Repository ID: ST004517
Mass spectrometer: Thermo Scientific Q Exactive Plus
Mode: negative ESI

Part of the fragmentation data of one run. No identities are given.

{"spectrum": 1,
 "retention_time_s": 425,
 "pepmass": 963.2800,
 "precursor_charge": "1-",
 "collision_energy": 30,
 "mz": [72.8892,107.0318,287.0215,301.9391,315.0151,316.0213,330.0386,330.0747,331.0441,392.9851,461.3946,579.3831,787.2167,963.2775],
 "intensity": [4,5,14,5,73,12,100,6,21,5,5,5,18,81]}

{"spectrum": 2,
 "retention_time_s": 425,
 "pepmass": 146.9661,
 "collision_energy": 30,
 "mz": [61.9885,87.9256,102.9489],
 "intensity": [100,20,32]}

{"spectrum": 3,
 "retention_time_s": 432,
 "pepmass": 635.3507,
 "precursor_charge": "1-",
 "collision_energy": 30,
 "mz": [61.9883,70.0332,79.9906,136.8799,320.2137,394.8328],
 "intensity": [100,46,45,44,55,51]}

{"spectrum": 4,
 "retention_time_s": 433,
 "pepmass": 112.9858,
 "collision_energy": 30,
 "mz": [54.3416,62.6224,64.5602,78.6317,99.2909],
 "intensity": [85,89,93,100,96]}

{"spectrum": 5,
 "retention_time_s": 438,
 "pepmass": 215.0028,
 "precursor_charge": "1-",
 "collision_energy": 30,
 "mz": [61.9886,62.0240,79.9577,93.0702,122.8944,135.0453,136.0488,144.0097,148.0711,151.9885,159.9382,168.8882,186.8981],
 "intensity": [7,2,4,2,32,100,4,3,3,2,4,3,38]}

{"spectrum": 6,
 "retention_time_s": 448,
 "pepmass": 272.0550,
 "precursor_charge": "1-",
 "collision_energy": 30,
 "mz": [72.9932,116.0508,142.0665,158.0615,186.0560,204.0671,205.0708,226.0494,272.0554],
 "intensity": [3,3,4,17,8,100,4,13,5]}

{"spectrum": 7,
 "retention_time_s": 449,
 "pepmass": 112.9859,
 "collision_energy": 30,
 "mz": [68.1389,89.8478,94.4085,97.4394],
 "intensity": [100,14,17,53]}

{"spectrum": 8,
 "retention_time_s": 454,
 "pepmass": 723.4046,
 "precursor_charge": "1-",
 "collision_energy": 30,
 "mz": [50.9600,61.9884,69.0943,75.0723,106.1402,197.1455,222.9196,605.1543,642.7057],
 "intensity": [36,100,37,32,39,38,38,43,38]}

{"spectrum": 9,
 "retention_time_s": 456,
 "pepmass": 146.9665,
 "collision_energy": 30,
 "mz": [61.9885,87.9257,90.9340,102.9489],
 "intensity": [100,5,2,13]}

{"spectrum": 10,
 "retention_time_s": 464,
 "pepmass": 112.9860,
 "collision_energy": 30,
 "mz": [53.0176,59.9665,64.9341,69.9765,74.0162,77.8854,79.9213,80.8704,92.8708,94.8769,105.0938],
 "intensity": [100,69,73,71,78,76,88,77,77,85,87]}

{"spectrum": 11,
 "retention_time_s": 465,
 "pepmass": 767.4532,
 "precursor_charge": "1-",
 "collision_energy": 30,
 "mz": [56.0044,61.9885,304.7302,401.0021,443.1705,553.9539],
 "intensity": [43,100,45,50,53,46]}

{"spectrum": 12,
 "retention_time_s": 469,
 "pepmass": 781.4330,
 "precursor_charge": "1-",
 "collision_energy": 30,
 "mz": [65.9711,146.1486,380.4241,387.2922,396.7379,564.5038,772.4379],
 "intensity": [77,67,77,71,79,83,100]}

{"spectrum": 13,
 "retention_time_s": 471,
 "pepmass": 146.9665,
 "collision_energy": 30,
 "mz": [58.9593,61.9885,68.0289,87.9257,102.9489,123.9466],
 "intensity": [2,100,2,6,15,3]}

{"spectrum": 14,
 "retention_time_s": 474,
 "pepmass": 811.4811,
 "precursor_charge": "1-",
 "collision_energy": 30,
 "mz": [61.9885,158.1957,191.8710,540.7029,772.6542],
 "intensity": [100,56,49,62,86]}

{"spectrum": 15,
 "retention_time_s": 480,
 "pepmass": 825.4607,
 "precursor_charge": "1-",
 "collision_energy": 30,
 "mz": [63.9116,76.0190,146.1483,178.0919,462.2368,672.5652],
 "intensity": [89,82,80,100,94,88]}

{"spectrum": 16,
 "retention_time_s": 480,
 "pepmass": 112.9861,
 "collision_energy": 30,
 "mz": [50.9595,84.5997,88.5661],
 "intensity": [100,97,96]}

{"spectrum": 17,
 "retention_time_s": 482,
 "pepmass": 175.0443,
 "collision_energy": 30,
 "mz": [73.0120,118.9666,146.9615],
 "intensity": [100,3,11]}

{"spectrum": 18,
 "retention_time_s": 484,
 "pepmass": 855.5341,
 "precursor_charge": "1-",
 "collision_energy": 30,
 "mz": [61.9885,188.0949,222.8416,449.3135,560.1317,772.1730,840.2664],
 "intensity": [100,51,80,52,59,61,56]}

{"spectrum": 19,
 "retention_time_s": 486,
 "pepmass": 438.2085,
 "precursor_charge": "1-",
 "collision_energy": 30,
 "mz": [67.0745,97.0170,124.0771,134.0986,240.1765,257.1666,415.9849],
 "intensity": [7,9,88,12,8,100,10]}

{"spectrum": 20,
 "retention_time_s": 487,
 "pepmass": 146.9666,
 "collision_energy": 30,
 "mz": [58.9589,61.9886,87.9257,102.9491,146.9664],
 "intensity": [2,100,4,12,2]}

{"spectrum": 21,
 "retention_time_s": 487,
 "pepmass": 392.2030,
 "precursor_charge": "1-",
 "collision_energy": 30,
 "mz": [50.1872,55.5540,68.1862,68.1914,68.1961,68.5240,68.5272,70.2322,97.4388,118.5525,124.0772,134.0984,135.2363,257.1664],
 "intensity": [7,7,17,17,10,16,18,7,24,7,88,16,8,100]}

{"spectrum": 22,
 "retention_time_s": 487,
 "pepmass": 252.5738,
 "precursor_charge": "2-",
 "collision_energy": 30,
 "mz": [61.9884,70.5526,70.6261,79.9576,80.9653,92.2288,92.9950,93.5184,96.9605,103.3621,103.9201,127.0969,137.0610,137.5123,163.0763,168.6169,243.0339,244.3099,252.5732,262.1125,263.1143,425.1877,456.5363],
 "intensity": [4,3,3,100,4,3,3,2,3,2,7,3,6,2,3,3,3,3,97,76,10,11,3]}

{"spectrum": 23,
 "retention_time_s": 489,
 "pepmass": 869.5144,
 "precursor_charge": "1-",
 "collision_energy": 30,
 "mz": [159.9509,247.9263,338.1214,450.8141,454.8942,542.9310,544.6850],
 "intensity": [98,87,86,100,97,91,85]}

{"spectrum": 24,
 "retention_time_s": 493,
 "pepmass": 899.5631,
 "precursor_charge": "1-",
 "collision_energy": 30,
 "mz": [78.0460,163.9202,180.9709,184.1376,193.0745,239.2464,647.3109,772.3270],
 "intensity": [59,64,98,82,82,74,84,100]}

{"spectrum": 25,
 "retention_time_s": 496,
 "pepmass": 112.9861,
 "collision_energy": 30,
 "mz": [53.6122,59.8189,69.3681],
 "intensity": [100,84,92]}

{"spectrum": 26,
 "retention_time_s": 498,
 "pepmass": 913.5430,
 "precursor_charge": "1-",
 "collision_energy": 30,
 "mz": [160.0236,284.7519,559.4628,608.9469,667.4111],
 "intensity": [67,82,100,78,76]}

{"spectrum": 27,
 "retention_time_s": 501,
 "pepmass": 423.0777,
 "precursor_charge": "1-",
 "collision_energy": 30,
 "mz": [68.0975,70.9286,79.9577,96.9602,100.1068,112.9900,121.0302,137.0250,141.9266,176.0489,222.0516,280.0748,313.1081,341.1047,343.0782,343.1202,344.1237,423.0772],
 "intensity": [7,1,9,3,1,2,2,18,2,6,1,2,2,3,2,55,4,100]}

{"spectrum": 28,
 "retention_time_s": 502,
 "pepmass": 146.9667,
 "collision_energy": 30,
 "mz": [61.9886,87.9257,102.9492,123.9469],
 "intensity": [100,4,13,3]}

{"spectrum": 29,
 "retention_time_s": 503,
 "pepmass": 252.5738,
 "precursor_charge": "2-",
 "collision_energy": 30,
 "mz": [61.0586,66.9398,68.8779,73.3778,79.9576,80.9654,89.9621,93.0555,96.9606,97.4400,116.2709,131.6169,147.2020,240.5591,252.5735,262.1128,263.1170,367.4627,425.1893,437.1432],
 "intensity": [3,3,10,3,100,7,4,4,13,6,3,3,4,3,99,77,11,4,11,3]}

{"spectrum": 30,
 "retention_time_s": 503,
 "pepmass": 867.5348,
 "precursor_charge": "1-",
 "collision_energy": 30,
 "mz": [72.9933,81.0441,101.0247,105.0564,184.8972,416.0111,693.3626,731.4832,772.6288,832.2159,867.5337],
 "intensity": [6,3,11,5,3,3,3,3,5,3,100]}

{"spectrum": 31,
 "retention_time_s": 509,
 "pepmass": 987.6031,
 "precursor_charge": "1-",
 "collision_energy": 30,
 "mz": [99.9918,195.8410,222.9711,340.9797,535.3871,772.1218],
 "intensity": [66,63,100,65,66,98]}

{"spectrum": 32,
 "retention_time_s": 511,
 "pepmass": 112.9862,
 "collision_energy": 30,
 "mz": [51.5702,54.5496],
 "intensity": [80,100]}

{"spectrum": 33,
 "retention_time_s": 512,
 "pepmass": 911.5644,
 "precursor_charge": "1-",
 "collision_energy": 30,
 "mz": [66.9760,72.9933,101.0247,105.0561,158.0450,163.2019,642.0143,655.2103,772.2155,859.8627,897.9391,911.5643],
 "intensity": [6,14,12,9,5,5,6,7,8,6,7,100]}

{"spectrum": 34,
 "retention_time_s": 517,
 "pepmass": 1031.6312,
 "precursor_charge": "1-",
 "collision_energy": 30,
 "mz": [89.9775,91.0348,119.0460,268.1020,293.7541,314.8288,772.2878],
 "intensity": [69,80,65,72,71,73,100]}

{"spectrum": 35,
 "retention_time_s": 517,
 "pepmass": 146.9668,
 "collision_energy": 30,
 "mz": [58.9593,61.9886,87.9257,102.9491,123.9466],
 "intensity": [2,100,6,13,3]}

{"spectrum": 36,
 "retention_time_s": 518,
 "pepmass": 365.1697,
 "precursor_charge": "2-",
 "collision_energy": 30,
 "mz": [70.6291,74.0250,75.0866,79.9572,83.7628,96.9603,99.6620,106.2468,139.7892,147.6139,158.0511,276.3131,283.2591,285.0424,365.1686,413.4146,491.2787,592.8965,656.3141,657.3116,696.1828],
 "intensity": [2,48,2,2,2,14,2,2,2,2,2,2,2,19,100,2,2,2,14,4,2]}

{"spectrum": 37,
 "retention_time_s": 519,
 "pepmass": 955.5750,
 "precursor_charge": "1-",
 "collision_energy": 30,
 "mz": [72.9933,75.0090,101.0250,105.0561,132.9516,141.8459,273.0503,276.2216,545.9651,772.7243,955.5736],
 "intensity": [7,4,8,4,3,3,3,3,3,5,100]}

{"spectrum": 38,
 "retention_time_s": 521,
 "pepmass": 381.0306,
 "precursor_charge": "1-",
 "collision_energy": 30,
 "mz": [61.9886,79.9576,114.0561,125.0251,134.0383,149.0618,151.0042,164.0125,174.0335,178.9998,196.0025,199.0405,201.0204,215.0370,229.0186,242.0598,257.0839,258.0551,286.0493,301.0374,301.0739,301.1083,302.0789,381.0310],
 "intensity": [4,3,2,4,3,3,10,7,2,3,2,3,3,2,16,6,4,2,9,20,81,3,4,100]}

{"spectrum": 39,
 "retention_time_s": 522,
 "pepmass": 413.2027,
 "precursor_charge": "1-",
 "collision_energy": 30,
 "mz": [96.9604,114.0565,115.0707,128.9679,198.9866,199.8823,212.1248,295.1975,413.2024],
 "intensity": [35,1,1,1,1,1,1,1,100]}

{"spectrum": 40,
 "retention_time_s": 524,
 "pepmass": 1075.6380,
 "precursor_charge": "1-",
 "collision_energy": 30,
 "mz": [91.0407,152.8493],
 "intensity": [87,100]}

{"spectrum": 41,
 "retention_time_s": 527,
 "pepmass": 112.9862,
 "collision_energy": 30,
 "mz": [51.8906,64.8904,85.3573,97.4409,103.1798],
 "intensity": [86,87,75,100,78]}

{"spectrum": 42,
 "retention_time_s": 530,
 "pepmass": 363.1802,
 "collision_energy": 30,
 "mz": [57.0837,119.8771,145.0987,275.1494,315.1779,355.1697,363.1797],
 "intensity": [1,1,42,1,2,1,100]}

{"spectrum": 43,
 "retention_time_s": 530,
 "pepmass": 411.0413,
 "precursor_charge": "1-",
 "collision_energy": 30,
 "mz": [61.9883,79.9577,90.1264,96.9601,110.0016,135.0465,136.9881,137.9963,149.0606,164.9836,165.9914,178.9997,215.0369,229.0184,273.0418,298.0497,301.0360,316.0599,331.0504,331.0837,332.0892,363.9146,396.0164,411.0412],
 "intensity": [1,4,1,3,2,2,2,2,2,4,13,2,3,9,2,3,15,55,1,48,2,2,6,100]}

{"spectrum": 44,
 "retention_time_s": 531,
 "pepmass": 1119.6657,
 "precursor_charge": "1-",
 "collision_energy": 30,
 "mz": [80.1947,83.5278,97.4392,101.1884,136.8709,263.5027,293.7446,1011.4606],
 "intensity": [49,48,100,52,52,61,52,63]}

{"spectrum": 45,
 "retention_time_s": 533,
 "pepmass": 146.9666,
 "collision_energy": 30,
 "mz": [58.9592,61.9886,87.9256,102.9492,123.9471],
 "intensity": [2,100,5,16,3]}

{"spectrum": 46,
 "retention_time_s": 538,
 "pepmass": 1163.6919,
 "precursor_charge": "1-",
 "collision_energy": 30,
 "mz": [138.1387,142.1528,195.8859,710.9559,787.7640,964.3840,997.3350],
 "intensity": [66,66,66,80,81,80,100]}

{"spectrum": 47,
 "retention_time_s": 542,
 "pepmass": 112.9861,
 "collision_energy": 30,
 "mz": [64.2579,76.0468],
 "intensity": [85,100]}

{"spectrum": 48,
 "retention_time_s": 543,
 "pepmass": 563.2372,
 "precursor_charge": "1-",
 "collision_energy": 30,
 "mz": [67.9531,67.9572,84.9114,96.0694,329.0584],
 "intensity": [78,100,19,20,21]}

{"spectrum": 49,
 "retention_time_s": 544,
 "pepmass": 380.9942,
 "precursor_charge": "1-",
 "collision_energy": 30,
 "mz": [61.9886,121.0298,151.0043,178.9992,229.0189,273.0430,286.0507,301.0374,301.0732,302.0410,380.9940],
 "intensity": [21,6,28,17,3,3,2,100,18,4,49]}

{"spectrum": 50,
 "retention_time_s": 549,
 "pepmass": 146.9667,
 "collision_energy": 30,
 "mz": [61.9886,87.9257,88.0167,90.9339,102.9491,123.9469],
 "intensity": [100,5,2,2,12,4]}

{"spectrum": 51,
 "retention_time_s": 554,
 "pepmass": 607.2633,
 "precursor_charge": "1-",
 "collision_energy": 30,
 "mz": [61.9886,85.8821,139.1031,156.9963],
 "intensity": [100,85,83,89]}
